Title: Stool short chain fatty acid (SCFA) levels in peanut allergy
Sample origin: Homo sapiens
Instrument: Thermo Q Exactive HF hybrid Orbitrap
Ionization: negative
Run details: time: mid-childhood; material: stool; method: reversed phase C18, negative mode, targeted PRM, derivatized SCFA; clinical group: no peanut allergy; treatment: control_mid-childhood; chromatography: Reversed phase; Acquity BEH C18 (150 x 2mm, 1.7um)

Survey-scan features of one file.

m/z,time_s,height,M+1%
433.836,334,6.4e3,-
279.109,334,1.1e4,-
226.110,334,7.7e3,-
306.070,334,2.6e4,-
276.057,334,1.2e4,-
178.025,334,1.1e4,-
291.865,334,1.0e4,-
179.999,334,9.3e3,-
334.974,334,8.1e3,-
469.912,334,8.0e3,-
203.092,334,7.3e3,-
243.918,334,6.3e3,-
184.097,334,9.1e3,-
267.923,334,8.6e3,-
169.833,335,8.3e3,-
340.877,335,6.2e3,-
151.039,335,6.2e3,-
252.062,335,1.9e4,-
387.876,335,6.7e3,-
213.076,335,6.5e3,-
308.912,335,6.3e3,-
242.875,336,6.2e3,-
317.922,336,7.5e3,-
261.851,336,6.9e3,-
273.134,336,6.6e3,-
311.168,336,6.6e3,-
314.924,336,8.5e3,-
259.909,336,7.1e3,-
222.919,336,6.6e3,-
273.923,336,6.5e3,-
219.845,336,6.4e3,-
158.892,336,6.3e3,-
299.850,336,6.3e3,-
245.102,337,1.4e4,-
366.874,337,6.4e3,-
168.947,337,7.9e3,-
204.966,337,7.1e3,-
285.098,337,6.6e3,-
226.900,337,6.6e3,-
254.905,338,8.6e3,-
234.157,338,7.3e3,-
319.889,338,7.2e3,-
166.013,338,9.7e3,-
400.909,338,6.8e3,-
301.075,338,8.2e3,-
290.873,339,2.0e4,-
284.955,339,8.7e3,-
295.025,339,7.2e3,-
216.909,339,7.2e3,-
323.900,339,6.7e3,-
180.929,339,1.1e4,-
257.103,339,1.2e4,-
273.063,339,1.1e4,-
194.936,339,9.9e3,-
306.877,339,7.8e3,-
384.875,339,7.7e3,-
306.858,339,7.5e3,-
470.886,339,7.1e3,-
198.922,339,6.7e3,-
271.064,340,2.2e4,-
341.905,340,7.7e3,-
174.996,340,1.8e4,-
243.956,340,1.1e4,-
181.015,340,1.1e4,-
345.864,340,9.7e3,-
291.865,340,9.1e3,-
318.952,340,7.5e3,-
195.810,340,6.8e3,-
174.933,340,6.8e3,-
243.087,340,1.3e4,-
177.905,340,1.2e4,-
233.918,340,8.3e3,-
187.888,340,7.7e3,-
337.889,341,1.1e4,-
384.893,341,1.1e4,-
254.905,341,9.0e3,-
191.931,341,7.5e3,-
179.034,341,9.9e3,-
279.954,341,9.7e3,-
462.879,341,1.1e4,-
172.069,341,7.7e3,-
186.113,342,1.3e4,-
385.879,342,1.2e4,-
188.887,342,1.1e4,-
186.911,342,1.1e4,-
294.970,342,7.7e3,-
379.921,342,1.3e4,-
266.994,342,1.3e4,-
324.942,342,1.1e4,-
200.985,342,1.7e4,-
180.911,342,1.2e4,-
333.966,343,2.0e4,-
261.068,343,1.8e4,-
209.918,343,1.4e4,-
272.898,343,1.3e4,-
196.342,343,1.2e4,-
469.912,343,8.1e3,-
365.889,343,1.8e4,-
300.996,343,1.6e4,-
356.924,343,1.5e4,-
169.050,343,1.0e4,-
279.000,343,1.8e4,-
277.002,343,1.4e4,-
181.931,343,8.3e3,-
316.896,343,2.2e4,-
390.901,343,2.0e4,-
187.097,343,1.4e4,-
240.924,343,1.2e4,-
396.881,344,2.8e4,-
187.933,344,2.3e4,-
186.938,344,1.7e4,-
168.919,344,1.6e4,-
384.875,344,1.5e4,-
403.878,344,1.3e4,-
402.898,344,2.8e4,-
215.092,344,2.7e4,-
160.914,344,2.1e4,-
150.018,344,1.9e4,-
150.946,344,1.8e4,-
236.046,344,1.8e4,-
180.929,344,1.4e4,-
273.098,344,1.3e4,-
342.947,344,1.2e4,-
273.092,344,1.1e4,-
426.848,344,8.8e3,-
322.904,344,2.6e4,-
153.063,344,2.2e4,-
179.064,344,2.1e4,-
210.936,344,2.1e4,-
333.051,344,2.0e4,-
174.914,344,2.0e4,-
175.968,344,1.6e4,-
284.924,344,1.6e4,-
297.000,344,1.6e4,-
196.343,344,1.5e4,-
166.942,344,1.5e4,-
234.985,344,1.2e4,-
316.874,345,2.7e4,-
213.022,345,2.6e4,-
432.139,345,2.6e4,-
477.973,345,2.5e4,-
447.052,345,2.0e4,-
295.982,345,2.0e4,-
234.043,345,1.9e4,-
200.164,345,1.6e4,-
450.071,345,1.5e4,-
407.990,345,1.5e4,-
384.884,345,2.1e4,-
343.001,345,1.5e4,-
312.935,345,1.4e4,-
181.015,345,1.4e4,-
237.053,345,1.4e4,-
159.981,345,1.1e4,-
215.009,345,2.7e4,-
399.957,345,2.4e4,-
324.120,345,2.3e4,-
285.092,345,2.1e4,-
294.974,345,2.0e4,-
271.013,345,1.9e4,-
376.903,345,1.7e4,-
239.122,345,1.7e4,-
225.915,345,1.6e4,-
188.932,345,1.4e4,-
166.013,345,1.2e4,-
474.954,345,2.2e4,-
250.964,345,1.7e4,-
222.088,345,1.7e4,-
263.047,345,1.6e4,-
269.049,345,1.2e4,-
241.066,346,2.3e4,-
393.144,346,2.2e4,-
320.918,346,2.1e4,-
199.939,346,1.7e4,-
369.977,346,1.6e4,-
262.075,346,1.6e4,-
245.103,346,1.6e4,-
185.006,346,1.4e4,-
207.918,346,1.3e4,-
233.115,346,2.8e4,-
162.911,346,2.2e4,-
174.996,346,2.2e4,-
244.897,346,1.9e4,-
207.011,346,1.7e4,-
202.960,346,1.4e4,-
324.942,346,9.6e3,-
362.902,346,1.8e4,-
216.928,346,1.7e4,-
176.045,346,1.4e4,-
175.060,346,1.4e4,-
286.969,346,1.3e4,-
292.986,346,1.2e4,-
463.895,346,1.2e4,-
201.905,346,1.1e4,-
363.869,346,1.1e4,-
297.977,346,9.4e3,-
337.889,346,8.4e3,-
203.327,347,1.9e4,-
399.919,347,1.1e4,-
314.924,347,1.1e4,-
350.923,347,8.8e3,-
460.857,347,8.5e3,-
230.899,347,2.6e4,-
284.956,347,9.2e3,-
351.901,347,1.2e4,-
312.885,347,1.2e4,-
233.946,347,1.0e4,-
171.940,347,1.0e4,-
242.874,347,9.8e3,-
161.044,347,8.4e3,-
243.087,347,1.7e4,-
201.076,347,1.3e4,-
244.960,347,1.2e4,-
345.901,347,1.2e4,-
239.053,348,2.1e4,-
294.885,348,1.7e4,-
162.911,348,1.4e4,-
250.144,348,1.2e4,-
191.107,348,9.7e3,-
166.013,348,8.9e3,-
188.223,348,8.3e3,-
152.924,348,6.9e3,-
318.921,348,2.7e4,-
266.067,348,2.3e4,-
256.038,348,1.9e4,-
255.033,348,1.5e4,-
403.878,348,9.9e3,-
159.893,348,8.3e3,-
178.814,348,1.7e4,-
365.888,348,1.4e4,-
218.934,348,1.2e4,-
176.900,348,1.1e4,-
180.930,348,1.0e4,-
464.869,348,9.6e3,-
172.867,348,8.6e3,-
222.919,348,7.0e3,-
156.915,349,1.6e4,-
470.886,349,1.0e4,-
179.034,349,8.0e3,-
166.960,349,7.3e3,-
424.911,349,6.8e3,-
160.914,349,2.2e4,-
438.874,349,1.3e4,-
377.867,349,1.2e4,-
385.879,349,1.1e4,-
452.871,349,8.9e3,-
333.877,349,7.7e3,-
231.087,349,7.0e3,-
174.997,349,8.7e3,-
235.860,349,8.5e3,-
315.863,349,1.2e4,-
199.939,350,1.8e4,-
261.851,350,7.1e3,-
246.923,350,6.9e3,-
224.882,350,1.5e4,-
369.861,350,7.2e3,-
198.922,350,6.7e3,-
208.916,350,6.5e3,-
325.862,350,1.4e4,-
250.046,350,1.3e4,-
350.923,350,7.4e3,-
265.927,351,1.3e4,-
212.886,351,8.4e3,-
200.128,351,7.0e3,-
437.848,351,9.5e3,-
282.949,351,7.2e3,-
333.915,351,6.7e3,-
198.884,351,6.5e3,-
186.113,351,7.0e3,-
162.019,351,1.3e4,-
282.073,351,8.2e3,-
213.037,351,7.0e3,-
250.915,351,6.8e3,-
312.875,351,6.1e3,-
384.893,352,9.1e3,-
366.874,352,7.2e3,-
389.891,352,9.9e3,-
387.876,352,6.6e3,-
345.864,353,8.2e3,-
181.931,353,8.1e3,-
164.835,353,6.2e3,-
187.941,353,6.1e3,-
252.099,353,9.8e3,-
351.094,353,9.7e3,-
231.863,353,7.6e3,-
158.892,353,7.3e3,-
293.884,354,2.2e4,-
264.928,354,1.0e4,-
187.013,354,1.0e4,-
383.851,354,7.7e3,-
261.851,354,7.5e3,-
194.936,354,7.1e3,-
187.888,354,6.9e3,-
305.089,354,6.8e3,-
368.919,354,6.7e3,-
162.907,354,6.5e3,-
243.917,354,6.2e3,-
198.922,354,6.5e3,-
306.858,354,7.8e3,-
271.082,354,6.2e3,-
257.819,354,2.0e4,-
426.848,354,6.9e3,-
195.063,354,6.8e3,-
384.875,355,8.3e3,-
241.108,355,7.5e3,-
301.905,355,6.3e3,-
305.917,355,1.2e4,-
320.903,355,1.2e4,-
189.870,355,1.1e4,-
169.050,355,1.1e4,-
327.974,355,1.1e4,-
151.039,355,6.4e3,-
155.873,355,7.9e3,-
267.923,355,7.7e3,-
317.922,355,7.0e3,-
226.900,355,6.5e3,-
197.027,355,6.3e3,-
213.076,355,6.2e3,-
191.931,355,6.2e3,-
291.865,355,6.1e3,-
255.822,355,1.7e4,-
170.832,355,1.4e4,-
189.076,355,1.0e4,-
197.807,355,9.9e3,-
266.994,355,8.5e3,-
323.900,355,7.4e3,-
192.970,355,7.3e3,-
172.829,355,7.2e3,-
312.935,355,7.1e3,-
329.106,355,6.5e3,-
200.009,355,6.4e3,-
235.861,355,6.1e3,-
162.838,356,1.7e4,-
174.914,356,1.4e4,-
180.930,356,1.1e4,-
168.835,356,9.7e3,-
159.964,356,9.5e3,-
195.810,356,7.5e3,-
219.845,356,7.4e3,-
168.948,356,7.2e3,-
203.844,356,7.1e3,-
387.876,356,7.0e3,-
287.905,356,6.7e3,-
216.888,356,6.4e3,-
187.910,356,6.3e3,-
444.891,357,7.1e3,-
377.065,357,1.5e4,-
416.241,357,1.4e4,-
430.928,357,7.2e3,-
217.071,357,6.7e3,-
318.952,357,6.4e3,-
291.073,357,2.8e4,-
354.069,357,2.6e4,-
387.094,357,2.6e4,-
337.079,357,1.8e4,-
261.892,357,1.3e4,-
327.050,357,8.1e3,-
188.887,357,7.3e3,-
199.002,357,7.1e3,-
366.874,357,6.2e3,-
200.997,357,2.2e4,-
222.919,357,7.5e3,-
204.966,357,6.1e3,-
409.076,358,1.6e4,-
319.889,358,8.3e3,-
404.084,358,1.4e4,-
250.046,358,9.8e3,-
163.940,358,6.6e3,-
164.835,358,6.3e3,-
249.918,359,9.6e3,-
390.874,359,8.4e3,-
210.983,359,8.2e3,-
341.905,359,6.1e3,-
180.929,359,1.2e4,-
209.012,359,6.8e3,-
388.874,359,6.5e3,-
187.941,359,6.2e3,-
293.125,359,1.4e4,-
166.942,359,1.1e4,-
313.880,359,6.6e3,-
356.121,359,1.1e4,-
299.850,359,7.6e3,-
160.841,360,1.7e4,-
295.881,360,8.0e3,-
350.923,360,7.8e3,-
333.915,360,6.1e3,-
247.890,360,8.0e3,-
267.923,360,7.3e3,-
156.065,360,6.4e3,-
284.089,360,1.1e4,-
470.886,360,7.6e3,-
231.863,360,7.2e3,-
390.892,360,6.6e3,-
168.947,360,6.6e3,-
219.862,360,9.6e3,-
245.893,360,7.8e3,-
295.025,360,7.7e3,-
352.912,360,7.0e3,-
259.118,360,7.0e3,-
217.071,360,6.5e3,-
488.828,360,6.5e3,-
